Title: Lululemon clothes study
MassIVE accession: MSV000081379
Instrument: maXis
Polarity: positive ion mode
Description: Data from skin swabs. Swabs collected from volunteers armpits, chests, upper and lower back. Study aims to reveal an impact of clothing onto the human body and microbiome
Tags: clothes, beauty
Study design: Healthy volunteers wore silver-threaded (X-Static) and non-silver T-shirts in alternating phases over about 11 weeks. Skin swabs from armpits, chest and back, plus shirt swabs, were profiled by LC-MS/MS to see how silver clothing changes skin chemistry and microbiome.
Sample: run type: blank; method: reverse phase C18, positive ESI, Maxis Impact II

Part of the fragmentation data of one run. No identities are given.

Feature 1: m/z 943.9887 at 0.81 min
INTENSE	943.996
MODERATE	163.016	706.685	832.709	834.123	834.451	836.627	840.612	910.581	923.953	927.182
FAINT	81.894

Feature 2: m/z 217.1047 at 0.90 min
INTENSE	175.099	217.103
MODERATE	157.103	174.975	175.961	182.996

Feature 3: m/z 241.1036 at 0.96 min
INTENSE	191.939	241.106
MODERATE	202.014	215.017	224.997

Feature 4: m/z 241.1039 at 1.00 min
INTENSE	114.091	188.039	228.945	241.105
MODERATE	222.032	239.123

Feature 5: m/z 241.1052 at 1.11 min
INTENSE	193.945	241.105
MODERATE	188.840	224.129

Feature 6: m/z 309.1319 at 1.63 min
INTENSE	169.056	289.906	299.912	309.130
MODERATE	117.043	244.889	293.204

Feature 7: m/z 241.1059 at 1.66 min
INTENSE	241.105
MODERATE	157.088	164.093	196.999	215.043	219.045

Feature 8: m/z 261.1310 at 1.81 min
INTENSE	261.130
MODERATE	113.057	186.010	219.015	241.903
FAINT	247.078

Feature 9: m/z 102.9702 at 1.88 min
INTENSE	84.961
MODERATE	102.970

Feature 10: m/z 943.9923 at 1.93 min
INTENSE	943.995
MODERATE	520.801	524.699	643.922	657.930	795.887	822.580	870.329	928.232
FAINT	86.067

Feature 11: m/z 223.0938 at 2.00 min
INTENSE	223.096
MODERATE	159.971	165.051	205.083	207.121	216.951

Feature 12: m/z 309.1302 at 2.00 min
INTENSE	297.901	309.132
MODERATE	149.020	200.985	201.081	205.008	252.941	273.021

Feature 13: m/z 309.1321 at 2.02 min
INTENSE	309.130
MODERATE	115.076	131.105	195.122	212.762	224.905	251.130	269.136	273.885	290.068	291.090

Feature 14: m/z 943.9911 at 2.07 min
INTENSE	476.080	819.311	943.993
MODERATE	438.840	562.663	579.049	620.643	638.813	763.673	764.626	808.640	808.737
FAINT	221.018

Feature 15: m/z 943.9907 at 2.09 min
INTENSE	943.991
MODERATE	311.274	719.190	822.008	823.739	842.668	922.591
FAINT	872.721

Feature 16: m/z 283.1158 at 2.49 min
INTENSE	247.137	260.914	283.115
MODERATE	106.032	152.979	181.120	194.911	223.006	235.112	236.111	259.071	263.937	265.141	275.111	281.133

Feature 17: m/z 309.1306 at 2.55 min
INTENSE	309.131
MODERATE	165.095	184.167	204.063	230.935	238.886	240.999	241.934	267.180	275.066	278.030	284.879	290.900	291.110
FAINT	173.059	286.188	307.167

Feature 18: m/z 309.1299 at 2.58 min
INTENSE	309.131
MODERATE	215.884	226.793	246.093	288.929	291.110	307.117	307.149
FAINT	307.348

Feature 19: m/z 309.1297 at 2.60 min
INTENSE	309.130
MODERATE	129.063	145.048	220.882	225.018	241.866	270.117	275.902	291.906	307.156
FAINT	101.033	195.097	275.082

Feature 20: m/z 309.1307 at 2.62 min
INTENSE	309.130
MODERATE	161.099	176.136	194.108	230.938	251.130	256.849	273.163	278.089	293.337	305.177	306.375	307.100

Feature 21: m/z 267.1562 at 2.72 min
INTENSE	249.110	249.156	250.145	267.155
MODERATE	150.064	160.087	187.074	189.086	193.025	197.189	204.085	205.082	212.913	227.960	248.134	249.072	250.115	251.015

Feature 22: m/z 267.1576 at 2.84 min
INTENSE	122.035	141.091	172.118	177.892	180.112	221.116	249.095	249.152	267.155
MODERATE	99.085	138.089	171.087

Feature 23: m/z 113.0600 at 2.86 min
INTENSE	113.061
MODERATE	113.021

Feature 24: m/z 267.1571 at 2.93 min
INTENSE	267.155
MODERATE	93.069	99.043	129.059	189.105	190.048	204.085	207.066	207.144	223.181	230.932	232.111	248.941	249.082	249.110	251.107	251.161
FAINT	195.916

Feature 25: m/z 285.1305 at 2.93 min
INTENSE	285.130
MODERATE	113.061	167.027	169.084	179.025	181.050	195.022	229.117	245.060	255.080	266.070	267.140	268.039	270.110	272.051

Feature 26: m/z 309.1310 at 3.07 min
INTENSE	307.152	309.130
MODERATE	111.080	123.124	134.999	178.993	181.126	189.015	211.075	223.024	226.002	248.140	254.962	255.134	257.107	281.083	295.110	307.191

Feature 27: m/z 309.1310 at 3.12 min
INTENSE	184.073	245.071	307.152	309.130
MODERATE	133.099	159.101	173.112	175.133	203.071	215.072	217.095	227.054	232.985	237.828	263.107	263.229	286.096	291.253

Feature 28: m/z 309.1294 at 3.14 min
INTENSE	247.166	307.150	309.129
MODERATE	97.056	153.093	167.025	173.117	186.885	196.999	209.017	223.086	225.149	245.069	249.148	251.123	263.087	288.091	292.066

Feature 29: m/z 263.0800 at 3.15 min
INTENSE	113.057	151.049	171.100	227.084	229.141	263.083
MODERATE	152.064	213.189	223.098	227.060	245.073	247.078	249.089

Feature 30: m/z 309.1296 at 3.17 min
INTENSE	307.140	309.132
MODERATE	135.103	149.020	181.051	194.905	195.100	211.095	221.883	225.072	245.175	255.096	261.063	265.921	271.080	282.025	292.853	298.331

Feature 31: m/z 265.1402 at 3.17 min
INTENSE	196.105	237.116	265.142
MODERATE	113.095	121.065	206.992	207.101	213.114	226.100	231.126	247.081	249.142

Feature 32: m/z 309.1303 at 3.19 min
INTENSE	309.129
MODERATE	101.077	113.070	191.035	193.127	197.083	224.033	225.084	245.097	246.903	257.043	263.074	268.056	269.038	273.147	296.007	307.041	307.148

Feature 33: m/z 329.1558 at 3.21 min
INTENSE	329.158
MODERATE	135.059	163.072	215.066	265.049	272.940	276.902	287.132	292.128	295.196
FAINT	90.961	165.067	261.073	274.148	279.999	292.202	296.799	327.164

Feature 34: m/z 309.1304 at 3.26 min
INTENSE	113.063	135.043	187.915	209.071	289.109	293.173	293.210	307.149	309.131
MODERATE	149.015	177.093	189.110	204.091	249.104	257.052	257.139	264.922	276.120

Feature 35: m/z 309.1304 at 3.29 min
INTENSE	309.130
MODERATE	125.063	141.122	176.969	189.127	194.022	219.130	230.987	239.129	251.047	260.918	265.013	265.149	292.161	298.018	299.091	301.061	307.118

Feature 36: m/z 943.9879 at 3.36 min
INTENSE	209.124	471.171	537.606	556.441	614.493	643.413	713.224	843.128	943.999
MODERATE	389.090	403.088	419.101	486.967	568.770	727.973	731.119	824.462	832.452

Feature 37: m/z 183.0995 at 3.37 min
INTENSE	90.946	97.968	118.925	137.096	141.941	154.961	155.080	156.137	159.071	159.970	163.953	165.105	173.193	183.098
MODERATE	115.056	160.055	161.099	178.980

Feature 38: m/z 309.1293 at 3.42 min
INTENSE	309.131
MODERATE	135.080	156.014	156.056	156.075	164.908	166.119	173.151	184.092	200.142	218.022	231.050	241.104	245.103	263.100	289.909	290.893	307.195

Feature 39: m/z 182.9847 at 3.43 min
INTENSE	141.959	159.970	179.973
MODERATE	118.944	155.150	156.143	172.957	177.973

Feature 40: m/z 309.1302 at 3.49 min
INTENSE	309.130
MODERATE	108.045	123.027	156.014	156.076	180.042	205.043	218.016	245.107	250.177	269.908	273.156	275.128	289.207	293.159	298.334	307.149	307.184

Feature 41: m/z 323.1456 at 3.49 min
INTENSE	185.912	323.148
MODERATE	217.124	237.049	238.108	270.877	272.134	276.915	281.925	289.922	301.103	314.370	321.165

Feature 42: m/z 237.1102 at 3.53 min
INTENSE	237.111
MODERATE	149.066	167.932	177.004	177.088	184.070	203.137	220.125	227.057
FAINT	166.996

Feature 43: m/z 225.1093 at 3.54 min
INTENSE	83.050	149.054	152.155	165.049	191.107	197.013	206.984	225.109
MODERATE	115.966	133.064	177.054	180.133	207.141

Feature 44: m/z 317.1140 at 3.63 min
INTENSE	98.976	107.048	133.060	149.056	185.030	193.017	194.025	200.055	201.014	219.018	249.014	251.101	258.085	260.105	267.032	309.054	317.117
MODERATE	310.067

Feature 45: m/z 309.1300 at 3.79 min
INTENSE	309.130
MODERATE	172.941	194.897	211.112	211.173	232.107	247.175	250.070	261.906	275.108	285.100	287.070	289.095	290.892	290.957	291.212	301.880	307.150

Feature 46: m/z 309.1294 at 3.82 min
INTENSE	309.129
MODERATE	188.976	193.149	250.149	251.985	265.103	279.066	286.066	292.887	293.214	298.128	304.958	307.154
FAINT	230.938	291.158

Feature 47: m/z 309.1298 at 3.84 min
INTENSE	309.132
MODERATE	167.138	186.067	201.121	204.937	205.091	211.167	260.918	287.935	288.919	289.055	300.056

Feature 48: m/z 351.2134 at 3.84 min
INTENSE	351.212
MODERATE	101.061	196.013	215.835	219.997	249.151	290.852	298.083	308.872	316.850	333.203	336.183	349.129	349.155	349.196
FAINT	327.408

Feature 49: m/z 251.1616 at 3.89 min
INTENSE	93.089	98.976	161.008	196.909	227.960	241.086	251.159
MODERATE	119.085	178.046	186.929	191.104	211.063	233.150	234.951

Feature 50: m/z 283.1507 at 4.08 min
INTENSE	253.087	283.151
MODERATE	159.989	166.058	167.107	215.014	225.111	263.077	264.075	265.088

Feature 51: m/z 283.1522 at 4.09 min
INTENSE	283.150
MODERATE	99.043	171.025	189.048	222.056	241.024	246.881	256.913	263.902	264.080	265.250	268.086	272.927	281.150

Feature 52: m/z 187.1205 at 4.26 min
INTENSE	132.909	141.087	156.007	163.108	168.919	176.967	187.120
MODERATE	150.954	169.127

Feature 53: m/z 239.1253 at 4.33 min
INTENSE	239.122
MODERATE	163.024	221.114	221.151
FAINT	195.058

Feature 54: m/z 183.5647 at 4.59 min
INTENSE	124.990	134.054	137.096	141.096	141.953	143.001	159.971	163.032	163.050	172.056	174.048	179.022	179.975	181.035	181.064	182.036
MODERATE	131.971	161.011

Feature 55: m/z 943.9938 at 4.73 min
INTENSE	177.048	775.102	782.516	911.994	943.985
MODERATE	136.065	205.051	358.139	369.248	444.128	445.220	451.072	559.874	694.965	758.070	787.375	798.299	930.405

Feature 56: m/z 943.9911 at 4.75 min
INTENSE	254.845	335.234	526.872	631.315	692.499	757.231	763.227	792.233	822.265	861.205	867.305	870.252	900.310	944.000
MODERATE	347.160	407.143	466.173	892.737

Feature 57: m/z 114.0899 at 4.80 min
INTENSE	84.020	114.091

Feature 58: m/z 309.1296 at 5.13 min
INTENSE	309.132
MODERATE	84.082	114.091	141.023	235.076	245.853	246.068	249.769	250.190	269.068	286.111	286.980	290.106	290.154	290.887	295.155	307.146	307.227

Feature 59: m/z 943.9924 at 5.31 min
INTENSE	943.989
MODERATE	337.200	409.196	427.048	499.910	519.785	528.291	573.972	593.051	666.901	770.437	775.702	816.163	851.376	852.899	921.493	941.477	941.905

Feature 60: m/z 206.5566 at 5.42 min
INTENSE	105.035	186.061	195.050	197.010	204.057
MODERATE	106.950	161.982	179.001

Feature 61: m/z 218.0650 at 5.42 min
INTENSE	105.034	178.997	195.050	197.012	204.047	215.022
MODERATE	106.036	113.057	114.063	160.960	160.993	161.992	197.043	198.009	200.951

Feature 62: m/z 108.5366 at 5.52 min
INTENSE	89.504	90.524	98.513	99.531

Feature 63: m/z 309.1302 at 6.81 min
INTENSE	309.131
MODERATE	181.092	197.153	219.033	260.918	269.179	307.212

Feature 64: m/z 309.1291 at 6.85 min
INTENSE	309.129
MODERATE	193.130	228.888	230.938	258.857	260.834	276.885	292.917	303.849

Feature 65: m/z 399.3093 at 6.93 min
INTENSE	245.075	249.910	351.862	395.748	399.311
MODERATE	87.951	275.181	291.216	340.193	373.981	380.895

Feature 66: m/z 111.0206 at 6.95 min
INTENSE	88.022	97.010	99.014	100.010	101.011	109.021

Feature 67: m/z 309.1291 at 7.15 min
INTENSE	309.129
MODERATE	172.975	254.882	287.104	288.865	307.202	307.340
FAINT	84.925

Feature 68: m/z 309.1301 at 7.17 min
INTENSE	309.130
MODERATE	205.879	216.969	220.867	237.218	258.838	258.860	293.224

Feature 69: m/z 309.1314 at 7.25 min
INTENSE	173.148	309.132
MODERATE	121.100	187.021	200.097	223.163	235.897	236.886	291.158	293.865
FAINT	174.177	280.215

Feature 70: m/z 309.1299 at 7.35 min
INTENSE	309.131
MODERATE	101.057	152.960	185.155	193.163	211.162	212.948	236.877	245.235	276.882
FAINT	169.183	218.205

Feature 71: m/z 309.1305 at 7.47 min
INTENSE	250.937	309.132
MODERATE	200.853	218.868	270.284	277.877	305.974	307.310

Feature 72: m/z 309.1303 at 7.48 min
INTENSE	309.129
MODERATE	258.866	267.017	285.867	291.885	307.253

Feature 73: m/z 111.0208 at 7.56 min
INTENSE	86.064	92.949	97.007	100.012	106.992	111.023

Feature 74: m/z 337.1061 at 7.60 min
INTENSE	113.061	163.148	173.154	212.972	230.863	264.155	337.109
MODERATE	195.173	207.979	227.012	335.180
